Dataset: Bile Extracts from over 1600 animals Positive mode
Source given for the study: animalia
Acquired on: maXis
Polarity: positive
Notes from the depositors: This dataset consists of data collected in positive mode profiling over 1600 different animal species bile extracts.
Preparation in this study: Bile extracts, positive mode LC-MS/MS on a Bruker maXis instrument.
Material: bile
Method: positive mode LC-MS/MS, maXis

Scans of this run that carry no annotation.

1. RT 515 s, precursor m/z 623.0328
289.9452,"13"
331.9514,"21"
351.9569,"20"
353.9599,"8"
393.9716,"22"
413.9665,"28"
415.9733,"20"
455.9861,"18"
475.9832,"23"
476.0013,"23"
477.9796,"57"
478.9758,"9"
540.0087,"100"
541.0102,"13"
558.0149,"43"
620.3721,"9"
620.4766,"16"
620.5787,"8"
621.3796,"9"
621.4294,"12"
621.4695,"15"
623.0345,"80"

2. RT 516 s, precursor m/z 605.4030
161.0592,"13"
184.0776,"9"
189.0571,"13"
197.0864,"7"
200.9557,"31"
207.0688,"46"
212.1441,"7"
225.0778,"100"
236.1495,"8"
321.1250,"7"
433.2549,"29"
493.2756,"23"
494.2649,"8"
545.3876,"35"
546.3917,"18"
602.3401,"7"
602.3920,"9"
602.4512,"14"
602.5803,"13"
603.4394,"35"
603.5853,"10"
605.4037,"100"

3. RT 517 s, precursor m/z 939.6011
184.0752,"1"
184.8949,"1"
200.9547,"1"
226.9474,"1"
232.9139,"1"
305.9868,"1"
457.3394,"1"
528.2975,"1"
661.3164,"1"
661.3936,"1"
662.3972,"1"
936.6009,"1"
937.5824,"2"
939.5969,"100"

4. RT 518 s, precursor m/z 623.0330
226.9473,"9"
290.9220,"10"
331.9532,"10"
351.9587,"15"
393.9603,"14"
413.9466,"11"
413.9795,"14"
415.9709,"21"
455.9799,"25"
457.9715,"10"
476.0077,"29"
477.9985,"36"
540.0068,"100"
540.9897,"14"
558.0149,"33"
620.3719,"11"
620.4106,"14"
620.4869,"19"
620.5728,"9"
621.4266,"13"
621.5033,"17"
623.0353,"96"

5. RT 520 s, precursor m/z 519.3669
95.0933,"10"
141.0584,"6"
184.0767,"6"
193.0991,"8"
237.1447,"7"
407.2364,"30"
442.2994,"6"
451.2358,"6"
462.4834,"9"
472.4041,"11"
474.4367,"6"
476.3865,"7"
476.4400,"6"
478.2934,"6"
479.3325,"15"
490.5096,"9"
516.3854,"10"
516.4529,"11"
517.3822,"29"
517.4963,"6"
517.5331,"12"
519.3596,"100"

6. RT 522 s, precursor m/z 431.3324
110.0669,"9"
158.9649,"41"
176.1210,"7"
184.8883,"17"
215.1786,"7"
226.9482,"23"
356.3037,"8"
358.2530,"11"
358.3207,"100"
359.3120,"29"
360.3432,"11"
372.3305,"8"
373.3347,"7"
384.3271,"11"
386.3202,"49"
387.3120,"19"
416.4043,"8"
428.4319,"17"
429.3130,"31"
429.3635,"16"
429.4185,"13"
431.3377,"89"

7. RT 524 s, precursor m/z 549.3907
216.9239,"4"
239.1248,"11"
240.1359,"5"
437.1736,"3"
475.4862,"5"
479.3933,"4"
502.4358,"3"
502.5095,"5"
503.5117,"3"
504.4255,"3"
506.4384,"4"
506.4961,"3"
546.3931,"4"
546.4490,"5"
546.5146,"4"
546.5377,"5"
547.3355,"4"
547.3777,"5"
547.4132,"10"
547.5179,"6"
547.5599,"6"
549.3940,"100"

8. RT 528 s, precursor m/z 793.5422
146.9850,"19"
184.0758,"24"
200.9520,"5"
216.9192,"5"
226.9509,"8"
349.2645,"6"
520.5081,"6"
521.2468,"6"
542.4062,"6"
542.4896,"100"
543.4992,"28"
544.5118,"8"
666.4813,"74"
667.4820,"41"
668.4081,"7"
668.4733,"11"
725.5520,"65"
726.5688,"32"
727.5623,"7"
734.5028,"6"
789.4747,"5"
791.5151,"6"

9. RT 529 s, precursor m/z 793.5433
146.9801,"20"
158.9686,"8"
174.9501,"6"
184.0370,"5"
184.0755,"22"
226.9470,"8"
542.1872,"7"
542.4868,"85"
543.4932,"32"
666.3190,"10"
666.3606,"7"
666.4787,"100"
667.4868,"56"
668.4952,"8"
725.4481,"9"
725.5646,"75"
726.5571,"38"
727.5656,"12"
791.4479,"6"
791.5098,"6"
791.5713,"7"
793.5533,"7"

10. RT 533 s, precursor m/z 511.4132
99.0837,"8"
169.0779,"8"
200.9464,"7"
283.2636,"12"
329.1507,"6"
467.3231,"8"
469.2824,"7"
469.3476,"39"
470.3420,"10"
471.2850,"6"
471.3636,"19"
471.5451,"6"
472.3586,"9"
494.3823,"7"
508.3554,"6"
508.3883,"8"
508.4647,"10"
508.5245,"8"
509.3889,"21"
509.4884,"9"
509.5484,"9"
511.4124,"100"

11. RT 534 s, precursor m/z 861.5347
146.9825,"17"
184.0842,"7"
200.9502,"6"
226.9560,"14"
417.3863,"6"
435.3435,"16"
449.3544,"6"
520.5079,"7"
521.2944,"7"
542.3934,"7"
542.4926,"65"
543.4853,"21"
544.4933,"8"
666.4886,"100"
667.4158,"6"
667.4930,"32"
668.4962,"15"
725.5530,"56"
726.5610,"27"
727.5399,"11"
804.6351,"6"
859.5257,"7"

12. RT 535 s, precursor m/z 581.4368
105.0757,"6"
109.1002,"6"
126.0295,"6"
142.9379,"9"
303.1923,"15"
329.2153,"6"
461.3965,"5"
488.5095,"7"
491.3834,"7"
532.4396,"8"
534.5328,"8"
535.4506,"6"
537.4818,"6"
548.4402,"7"
578.4066,"9"
578.4813,"14"
578.5582,"6"
578.6306,"6"
579.4034,"12"
579.4402,"14"
579.4866,"25"
581.4366,"100"

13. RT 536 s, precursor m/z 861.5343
146.9866,"25"
200.9549,"7"
216.9256,"10"
226.9494,"18"
447.3455,"7"
449.3581,"7"
462.3461,"5"
542.3914,"5"
542.4793,"40"
543.4911,"23"
544.4939,"6"
666.4865,"72"
667.3914,"9"
667.4888,"29"
668.4424,"5"
668.4794,"8"
680.5879,"6"
680.6461,"8"
725.4168,"5"
725.5549,"100"
726.5612,"33"
727.5630,"6"

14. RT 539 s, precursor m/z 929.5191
146.9859,"12"
200.9475,"9"
226.9482,"24"
352.8858,"6"
437.1995,"6"
463.3590,"6"
481.3655,"6"
481.4092,"8"
493.3670,"7"
507.3817,"6"
542.3831,"6"
542.4810,"27"
543.3889,"7"
543.4907,"10"
567.4547,"6"
666.4818,"86"
667.4788,"22"
668.4893,"9"
669.4760,"7"
725.5556,"100"
726.5563,"54"
727.5707,"15"

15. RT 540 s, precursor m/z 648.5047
174.9574,"4"
182.0799,"3"
183.1227,"3"
210.1339,"3"
222.1294,"3"
226.9460,"4"
229.0745,"3"
251.1324,"3"
260.1243,"4"
475.2950,"4"
535.3234,"15"
536.3248,"5"
562.4280,"4"
578.5105,"4"
581.4369,"4"
604.4795,"3"
606.4554,"7"
606.5439,"4"
645.4949,"10"
646.5010,"9"
646.5748,"3"
648.5119,"100"

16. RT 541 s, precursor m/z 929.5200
184.0783,"9"
200.9567,"6"
216.9030,"7"
226.9552,"8"
378.9174,"9"
463.3632,"9"
469.3249,"11"
477.3887,"8"
481.3997,"10"
488.3979,"6"
537.4346,"7"
542.4865,"36"
543.4872,"16"
655.4821,"7"
666.4770,"64"
667.4509,"14"
667.4880,"16"
668.4738,"11"
725.4395,"14"
725.5493,"100"
726.5547,"50"
727.5557,"15"

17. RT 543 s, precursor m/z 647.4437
213.0788,"22"
296.8707,"6"
423.1936,"10"
443.3275,"6"
508.3915,"6"
535.3266,"30"
536.3247,"10"
537.3444,"8"
576.4343,"9"
576.4884,"23"
577.5072,"13"
602.5027,"6"
611.4527,"8"
612.4193,"6"
644.4235,"7"
644.5388,"7"
644.5822,"7"
644.6326,"6"
645.4264,"15"
645.4580,"17"
645.5044,"41"
647.4489,"100"

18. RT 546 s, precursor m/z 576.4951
142.9382,"12"
159.9727,"9"
184.8944,"12"
216.9285,"12"
295.1828,"53"
321.2458,"12"
443.3261,"11"
503.5155,"12"
511.4185,"11"
528.4343,"11"
532.4173,"9"
532.4651,"16"
533.3887,"12"
533.4282,"11"
534.4662,"11"
535.3887,"20"
573.4196,"9"
573.4806,"19"
574.4445,"23"
574.5208,"20"
574.5621,"25"
576.4921,"100"

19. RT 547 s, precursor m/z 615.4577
140.0738,"2"
149.1312,"2"
202.9562,"2"
216.9188,"3"
226.9495,"2"
347.1396,"2"
363.2534,"2"
365.2662,"2"
373.2638,"3"
503.3253,"3"
523.4260,"2"
542.3688,"2"
546.5018,"2"
571.5092,"3"
612.4589,"2"
612.5017,"3"
612.5577,"3"
613.4230,"6"
613.4606,"7"
613.5128,"4"
613.6370,"3"
615.4574,"100"

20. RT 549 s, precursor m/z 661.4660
151.0772,"4"
197.0856,"8"
207.0673,"14"
225.0788,"47"
226.0682,"6"
243.0849,"5"
377.1867,"8"
437.1910,"6"
437.2217,"5"
489.3257,"15"
490.3232,"4"
549.3314,"23"
550.3315,"7"
601.4370,"26"
602.4382,"6"
625.4741,"21"
626.4861,"17"
658.4543,"6"
658.4900,"9"
659.4985,"19"
659.5930,"5"
661.4641,"100"

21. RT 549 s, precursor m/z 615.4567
128.9617,"7"
164.9203,"7"
177.0636,"6"
216.9235,"11"
226.9534,"10"
239.0988,"8"
287.1852,"8"
359.2548,"9"
382.2682,"6"
523.4020,"7"
544.2504,"7"
546.4466,"12"
546.5092,"8"
547.4670,"6"
567.4373,"10"
580.4381,"6"
612.4679,"10"
612.5470,"9"
613.4343,"31"
613.4761,"21"
613.6001,"7"
615.4601,"100"

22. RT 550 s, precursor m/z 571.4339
164.9241,"5"
184.8852,"2"
200.9494,"2"
217.1203,"2"
265.1536,"2"
284.2972,"4"
289.0712,"2"
289.1302,"2"
289.1729,"7"
289.2151,"59"
290.2186,"8"
291.2214,"2"
303.2419,"3"
312.2950,"2"
412.3286,"2"
531.3597,"2"
568.4398,"3"
568.5547,"3"
569.4517,"17"
569.5251,"3"
569.5773,"3"
571.4302,"100"

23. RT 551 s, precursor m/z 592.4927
142.9409,"27"
218.1680,"8"
272.2121,"17"
283.1733,"7"
301.1405,"6"
330.2984,"6"
340.2632,"24"
341.2884,"7"
463.3466,"7"
472.3807,"6"
523.3790,"6"
545.4456,"6"
547.4227,"9"
548.4841,"11"
589.4086,"6"
589.4717,"20"
590.4068,"14"
590.4771,"18"
590.5143,"13"
590.5687,"7"
590.6177,"10"
592.4890,"100"

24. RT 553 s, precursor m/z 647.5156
95.0906,"8"
96.0825,"6"
142.9393,"10"
164.9203,"50"
232.9094,"11"
363.2484,"17"
368.2633,"6"
449.2805,"7"
582.4979,"6"
603.4240,"6"
613.4600,"6"
614.4930,"8"
644.4286,"7"
644.4967,"15"
644.5533,"12"
644.6335,"9"
645.3117,"6"
645.3942,"7"
645.4588,"24"
645.5048,"35"
645.5934,"6"
647.5223,"100"

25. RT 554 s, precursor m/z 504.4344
163.1494,"7"
167.9951,"12"
184.8913,"14"
208.0721,"7"
226.2213,"8"
428.3937,"10"
430.3740,"8"
437.2648,"11"
458.3544,"8"
460.3688,"20"
461.3870,"28"
462.3906,"8"
464.3673,"9"
501.1263,"8"
501.3759,"15"
501.4110,"15"
501.4603,"9"
501.5166,"11"
502.3603,"8"
502.4344,"26"
502.5226,"7"
504.4334,"100"

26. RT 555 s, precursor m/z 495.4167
96.0823,"5"
109.0250,"5"
149.1390,"5"
199.0286,"4"
226.9502,"4"
237.8946,"4"
254.0852,"4"
286.2740,"4"
449.3429,"5"
450.3416,"5"
451.3816,"6"
453.2310,"4"
457.3381,"5"
463.3444,"5"
492.4119,"5"
492.4582,"6"
493.2836,"5"
493.3401,"10"
493.3974,"14"
495.4162,"100"

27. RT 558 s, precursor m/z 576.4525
140.0839,"11"
142.9377,"6"
164.9203,"8"
200.1147,"6"
228.1189,"7"
256.1501,"8"
270.1646,"10"
272.1702,"8"
302.1888,"6"
303.2002,"7"
340.2414,"14"
384.2716,"6"
463.2971,"8"
464.3054,"9"
516.4231,"17"
517.4327,"10"
544.4341,"47"
545.4307,"24"
546.4244,"6"
573.4598,"8"
574.4893,"14"
576.4479,"100"

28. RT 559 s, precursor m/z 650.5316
135.1196,"2"
142.9381,"2"
158.9613,"3"
175.0432,"2"
176.9941,"2"
181.0771,"2"
200.9562,"2"
213.1095,"2"
339.2214,"2"
351.3053,"2"
353.1986,"2"
370.2583,"3"
409.2491,"2"
409.2843,"2"
578.3503,"2"
608.4684,"2"
647.4099,"3"
647.4853,"5"
648.3853,"3"
648.5228,"8"
648.6495,"2"
650.5313,"100"

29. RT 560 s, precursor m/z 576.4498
140.0852,"6"
200.1224,"4"
228.1151,"5"
242.1657,"4"
256.1319,"5"
260.1302,"6"
270.1622,"7"
302.1814,"4"
340.2353,"4"
352.2426,"9"
370.2515,"5"
463.2985,"9"
516.4292,"20"
517.4362,"5"
532.4512,"5"
544.4185,"33"
545.3264,"4"
545.4212,"12"
574.4442,"9"
574.4890,"11"
574.5576,"5"
576.4484,"100"

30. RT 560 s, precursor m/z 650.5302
142.9403,"4"
164.9244,"4"
170.1584,"4"
186.1283,"4"
213.0795,"4"
241.2274,"4"
310.2311,"5"
346.2235,"4"
350.1928,"5"
363.2484,"4"
449.4196,"4"
514.3682,"5"
571.3211,"4"
608.5632,"3"
614.4702,"9"
620.4700,"3"
647.4680,"8"
647.5341,"9"
648.4589,"9"
648.5171,"21"
648.6146,"6"
650.5281,"100"

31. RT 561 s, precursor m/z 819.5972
158.9525,"6"
158.9733,"8"
179.1124,"6"
184.0776,"25"
216.9224,"10"
226.9527,"13"
227.1138,"6"
248.0977,"6"
298.0939,"6"
318.1530,"9"
413.3297,"18"
415.2976,"6"
417.2287,"6"
464.3027,"8"
549.3058,"11"
685.4865,"8"
815.5787,"7"
816.5779,"9"
817.4774,"8"
817.5552,"9"
817.6326,"6"
819.5916,"100"

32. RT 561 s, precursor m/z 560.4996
191.0297,"3"
226.0834,"1"
363.2876,"1"
422.3289,"2"
490.4294,"2"
490.5303,"2"
514.3872,"3"
516.4299,"3"
516.5265,"3"
517.4567,"3"
517.5194,"2"
519.4019,"2"
521.3731,"1"
527.4202,"2"
528.4907,"2"
542.4670,"1"
557.3876,"2"
557.4379,"2"
557.5842,"2"
558.4752,"5"
558.5277,"5"
560.4975,"100"

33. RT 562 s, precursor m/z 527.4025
158.9536,"5"
158.9744,"11"
167.0898,"7"
184.0768,"7"
184.8919,"9"
247.1672,"13"
283.2780,"6"
454.3961,"6"
457.3606,"12"
483.3593,"15"
484.3539,"8"
485.3678,"18"
486.3905,"9"
487.3954,"23"
488.4001,"8"
489.3550,"6"
489.4089,"6"
524.5053,"9"
525.4430,"22"
525.5086,"8"
525.6197,"6"
527.4000,"100"

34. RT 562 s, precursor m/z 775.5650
156.0750,"3"
158.9668,"6"
184.0742,"3"
193.0963,"2"
200.9537,"4"
213.0734,"2"
216.9234,"3"
226.9521,"16"
354.9918,"3"
420.2572,"3"
569.3706,"3"
631.4274,"2"
637.4663,"5"
660.3975,"3"
664.4008,"3"
717.5433,"2"
771.5775,"2"
772.4770,"2"
772.6503,"3"
773.5486,"5"
773.6767,"2"
775.5661,"100"

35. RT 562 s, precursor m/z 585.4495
178.0983,"5"
215.1820,"6"
240.2038,"6"
240.2476,"6"
264.2679,"16"
265.2740,"8"
283.2631,"9"
315.1880,"10"
319.2338,"5"
329.2131,"10"
331.3465,"6"
343.2289,"6"
343.2606,"5"
357.2681,"13"
358.2857,"5"
501.4538,"6"
512.4554,"6"
582.4010,"8"
582.4575,"6"
582.5217,"6"
583.4362,"14"
585.4474,"100"

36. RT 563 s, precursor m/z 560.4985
123.1203,"1"
158.9642,"1"
164.1493,"1"
218.9164,"1"
226.9546,"1"
305.2083,"1"
323.1395,"1"
486.3975,"1"
512.4067,"1"
515.4684,"1"
516.3751,"1"
516.4340,"1"
516.5205,"1"
517.5039,"1"
542.4753,"1"
557.4243,"1"
557.4704,"1"
557.5371,"1"
558.3990,"1"
558.4771,"3"
558.5737,"1"
560.4979,"100"

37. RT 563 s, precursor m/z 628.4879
131.0791,"2"
226.9510,"5"
240.2242,"2"
311.2943,"2"
371.2668,"3"
560.2673,"4"
560.3542,"4"
560.5006,"100"
561.4390,"10"
561.5027,"37"
562.4480,"4"
562.5174,"5"
587.3957,"2"
625.3933,"3"
625.4810,"4"
625.5545,"3"
625.6187,"4"
626.4258,"4"
626.4729,"4"
626.5101,"5"
626.6152,"3"
628.4843,"7"

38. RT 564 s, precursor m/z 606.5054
200.9541,"26"
222.1154,"5"
272.2174,"7"
295.1636,"5"
325.2074,"4"
336.9304,"4"
340.2297,"4"
340.2723,"7"
413.3408,"5"
471.3758,"4"
536.4259,"4"
548.4468,"4"
569.3765,"6"
569.4136,"4"
576.4528,"8"
603.4366,"5"
603.4836,"7"
603.5786,"9"
604.2529,"5"
604.4200,"12"
604.5165,"18"
606.4997,"100"

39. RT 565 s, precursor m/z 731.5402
135.0093,"1"
142.9330,"2"
158.9515,"1"
158.9676,"1"
200.9519,"5"
226.9463,"2"
367.1786,"1"
437.3342,"1"
457.3693,"3"
488.3009,"1"
527.4366,"1"
544.5004,"1"
560.4819,"2"
561.3207,"1"
661.5277,"3"
668.4523,"1"
701.4763,"1"
728.5128,"2"
728.6564,"2"
729.5616,"3"
729.6419,"2"
731.5417,"100"

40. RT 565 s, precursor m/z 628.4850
158.9681,"11"
216.9189,"17"
226.9563,"9"
267.1500,"7"
301.2242,"8"
321.2390,"47"
322.2187,"9"
322.2523,"10"
341.3596,"9"
373.2484,"8"
495.3510,"10"
560.4946,"100"
561.4438,"55"
561.4987,"36"
562.4321,"14"
562.4844,"15"
589.4839,"9"
625.4485,"18"
625.6151,"9"
626.3764,"8"
626.5094,"17"
626.6171,"17"

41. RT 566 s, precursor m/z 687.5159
140.0879,"1"
148.0631,"1"
184.0690,"1"
226.9595,"1"
249.1538,"1"
353.1237,"1"
406.1864,"1"
549.4487,"1"
551.3931,"1"
560.4302,"1"
560.4999,"2"
561.4807,"1"
575.3712,"1"
577.3587,"1"
615.4893,"1"
654.5239,"1"
684.4478,"1"
684.5547,"1"
684.6171,"1"
685.4389,"6"
685.5395,"2"
687.5156,"100"

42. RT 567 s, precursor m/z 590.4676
140.0825,"14"
175.1131,"7"
218.1259,"12"
242.1329,"8"
242.1671,"9"
256.1350,"8"
262.1345,"6"
262.1557,"13"
270.1617,"14"
271.1656,"12"
272.1799,"7"
316.1959,"9"
340.2437,"13"
352.2224,"12"
516.4284,"17"
517.4327,"9"
544.4211,"89"
544.5579,"6"
545.4272,"48"
546.4272,"9"
588.5025,"18"
590.4694,"100"

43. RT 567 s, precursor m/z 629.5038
158.9450,"8"
158.9650,"7"
190.1271,"7"
226.9559,"7"
321.2403,"63"
322.2422,"11"
373.2785,"6"
560.2578,"8"
560.5009,"40"
561.3145,"9"
561.3892,"11"
561.4464,"32"
561.5018,"18"
562.4418,"10"
562.5057,"7"
600.5672,"6"
626.4849,"6"
626.5270,"9"
627.4127,"8"
627.4818,"31"
627.5632,"7"
629.5062,"100"

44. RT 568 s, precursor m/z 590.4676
140.0835,"14"
175.1067,"5"
200.1219,"5"
216.1128,"5"
228.1107,"5"
242.1700,"6"
256.1440,"8"
270.1583,"14"
271.1683,"5"
312.2404,"7"
340.2259,"10"
352.2305,"9"
516.4271,"36"
517.4341,"11"
544.4214,"76"
545.4277,"39"
546.4263,"5"
587.4944,"5"
588.3945,"5"
588.4966,"21"
588.5918,"6"
590.4635,"100"

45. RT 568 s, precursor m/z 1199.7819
226.9408,"2"
362.9158,"1"
666.4910,"2"
725.4415,"1"
725.4984,"2"
725.5544,"5"
726.5576,"5"
1197.5383,"2"
1197.7595,"2"
1199.7786,"100"

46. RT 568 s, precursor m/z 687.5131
161.1426,"2"
315.1322,"2"
466.2461,"2"
561.4153,"2"
561.4552,"3"
562.4614,"2"
577.2925,"2"
577.3611,"2"
623.4442,"2"
642.5884,"2"
643.5000,"2"
644.3655,"2"
653.5080,"2"
683.4928,"2"
684.5557,"5"
685.0104,"2"
685.3393,"2"
685.4236,"11"
685.5276,"5"
685.5734,"3"
685.6415,"2"
687.5173,"100"

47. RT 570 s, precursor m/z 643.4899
137.1020,"1"
142.9377,"1"
158.9712,"1"
176.0734,"1"
177.0595,"1"
192.1182,"1"
194.0854,"1"
200.9567,"1"
216.9236,"1"
238.1482,"1"
263.1274,"1"
307.2418,"1"
363.2481,"1"
531.3621,"1"
573.4012,"1"
579.4399,"1"
610.4791,"1"
640.5312,"1"
641.4581,"2"
641.5240,"2"
641.6313,"1"
643.4897,"100"

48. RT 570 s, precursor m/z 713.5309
200.9544,"3"
226.9473,"3"
253.1390,"2"
349.2643,"2"
440.2944,"2"
456.3224,"2"
492.2991,"2"
513.4325,"2"
554.4484,"2"
574.3969,"2"
576.2455,"2"
587.4694,"2"
645.4094,"2"
680.6198,"2"
710.5201,"3"
710.5776,"2"
711.4291,"4"
711.4929,"3"
711.5540,"5"
711.6198,"2"
711.6880,"2"
713.5356,"100"

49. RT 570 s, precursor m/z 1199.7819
200.9287,"5"
200.9577,"4"
216.8669,"4"
226.9524,"11"
245.2124,"4"
294.9240,"7"
362.9337,"5"
420.8784,"7"
561.3956,"4"
582.8771,"5"
663.2836,"4"
666.4844,"4"
725.4990,"9"
725.5587,"22"
726.5488,"10"
793.5495,"5"
794.5134,"4"
1196.8229,"4"
1197.7723,"4"
1199.7762,"100"

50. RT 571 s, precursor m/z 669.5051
109.0952,"1"
150.0923,"1"
158.9635,"1"
184.8864,"1"
200.9525,"5"
221.0259,"1"
226.9526,"2"
311.2957,"4"
330.2355,"1"
387.2466,"2"
535.3768,"1"
535.4272,"1"
539.4371,"1"
557.3522,"1"
557.3830,"1"
666.4260,"1"
666.4865,"2"
666.5572,"2"
667.4868,"3"
667.5483,"2"
667.6069,"2"
669.5043,"100"

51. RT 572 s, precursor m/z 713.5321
97.0640,"5"
135.0045,"5"
142.9476,"4"
164.9274,"4"
200.9443,"9"
216.8957,"4"
226.9528,"7"
276.1603,"4"
301.1397,"5"
302.1447,"7"
333.2322,"4"
573.4176,"4"
575.4569,"7"
647.5501,"6"
649.4162,"6"
667.5007,"6"
675.5566,"4"
711.4354,"6"
711.5235,"10"
711.5716,"12"
711.6442,"7"
713.5341,"100"

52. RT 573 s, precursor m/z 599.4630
158.9654,"2"
190.9195,"1"
192.9164,"1"
198.0969,"1"
200.9579,"2"
226.9573,"3"
283.2610,"1"
311.3035,"1"
312.3221,"2"
315.1940,"1"
340.3554,"1"
357.2798,"2"
487.3508,"2"
557.4427,"1"
578.5602,"1"
596.4384,"1"
596.4943,"2"
596.5902,"1"
597.4378,"2"
597.4973,"3"
597.6134,"1"
599.4620,"100"

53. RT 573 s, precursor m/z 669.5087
98.0572,"2"
158.9703,"3"
175.0766,"3"
200.9513,"7"
216.9231,"4"
226.9570,"6"
270.9730,"4"
277.2219,"3"
311.2964,"4"
326.8985,"3"
332.2574,"2"
603.5156,"2"
604.5416,"5"
624.4837,"3"
628.4973,"3"
666.3955,"3"
666.4586,"4"
666.5111,"3"
666.5696,"5"
667.5002,"5"
667.5458,"4"
669.5072,"100"

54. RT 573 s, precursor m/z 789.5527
184.0750,"5"
226.9511,"9"
235.0892,"6"
251.0999,"6"
279.0638,"7"
279.0896,"13"
297.0528,"9"
297.0980,"20"
353.1294,"5"
505.2841,"6"
542.4437,"5"
542.4957,"13"
617.4092,"9"
666.4683,"9"
677.4239,"12"
725.5715,"11"
729.5262,"13"
786.5110,"5"
786.5882,"13"
787.5291,"6"
787.5834,"7"
789.5462,"100"

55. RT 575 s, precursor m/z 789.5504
158.9679,"9"
184.0776,"8"
200.9570,"14"
207.1042,"13"
226.9507,"15"
235.0974,"10"
251.0901,"13"
261.0775,"10"
279.0878,"40"
280.0904,"10"
297.0966,"47"
298.1112,"7"
542.4858,"21"
617.4165,"7"
666.4768,"26"
725.5233,"11"
725.5580,"16"
729.5164,"19"
786.5830,"14"
787.5566,"11"
787.6163,"10"
789.5596,"100"

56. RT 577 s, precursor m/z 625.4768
158.9696,"10"
209.0947,"5"
216.9206,"15"
226.9543,"14"
311.2976,"14"
340.3600,"17"
393.9708,"6"
455.9767,"7"
470.1903,"5"
477.9899,"5"
539.9990,"17"
557.9875,"5"
576.4474,"8"
582.4297,"5"
590.4803,"5"
622.0262,"65"
622.5713,"6"
622.6149,"8"
623.0328,"22"
623.4750,"7"
623.6124,"6"
625.4703,"100"

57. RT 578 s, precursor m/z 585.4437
158.9680,"7"
166.0986,"4"
173.0063,"4"
175.0706,"9"
177.0721,"6"
200.9586,"5"
226.9556,"5"
244.9741,"6"
327.2266,"4"
333.1677,"6"
349.2809,"5"
352.9167,"4"
490.5263,"6"
529.3875,"4"
538.4325,"4"
541.4464,"4"
565.4163,"6"
582.4422,"5"
582.4966,"5"
583.4475,"8"
583.4841,"12"
585.4463,"100"

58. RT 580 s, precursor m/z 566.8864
158.9656,"55"
176.9768,"6"
196.1001,"11"
226.9041,"8"
226.9526,"100"
283.2576,"6"
284.2916,"8"
311.2307,"10"
311.2749,"9"
312.3127,"6"
467.2917,"6"
475.5231,"6"
493.5596,"7"
525.3383,"9"
525.4049,"10"
526.3907,"9"
526.4349,"11"
528.3969,"6"
536.4928,"7"
548.5898,"9"
564.4289,"12"
564.5139,"13"

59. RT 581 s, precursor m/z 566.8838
158.0888,"9"
158.9645,"74"
196.0939,"17"
226.9520,"100"
227.9557,"9"
283.2640,"9"
294.9452,"8"
296.3034,"7"
303.3033,"7"
311.2908,"7"
312.3133,"6"
453.2660,"6"
454.2747,"7"
523.3706,"6"
525.4026,"6"
527.3810,"7"
548.6235,"7"
549.5839,"9"
563.4527,"6"
564.3463,"9"
564.4317,"15"
565.3674,"9"

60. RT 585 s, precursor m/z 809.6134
135.0084,"11"
152.1355,"6"
158.9625,"7"
184.0615,"9"
200.9578,"28"
226.9588,"17"
236.1095,"7"
242.1582,"6"
311.2904,"7"
336.9299,"9"
351.1110,"6"
541.4216,"9"
576.3099,"7"
676.5765,"10"
765.5215,"6"
766.5614,"7"
805.5931,"9"
806.4604,"9"
806.6500,"11"
807.5366,"12"
807.5858,"11"
809.6132,"100"

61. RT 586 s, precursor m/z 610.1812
167.0577,"42"
200.9540,"74"
221.0818,"21"
225.0396,"17"
226.9531,"14"
239.0956,"84"
240.0888,"13"
281.0545,"16"
285.0096,"48"
286.0080,"20"
299.0636,"73"
303.0227,"18"
355.0718,"100"
356.0653,"32"
357.0632,"20"
357.2366,"15"
357.2729,"45"
358.2802,"21"
418.9886,"31"
607.4761,"20"
608.4716,"15"
608.5440,"12"

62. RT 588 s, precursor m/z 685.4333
683.5271,"1"
685.4338,"100"

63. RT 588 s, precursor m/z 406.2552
135.0050,"5"
140.0584,"3"
167.9957,"100"
168.9975,"15"
169.9944,"6"
404.2528,"3"
404.3981,"41"
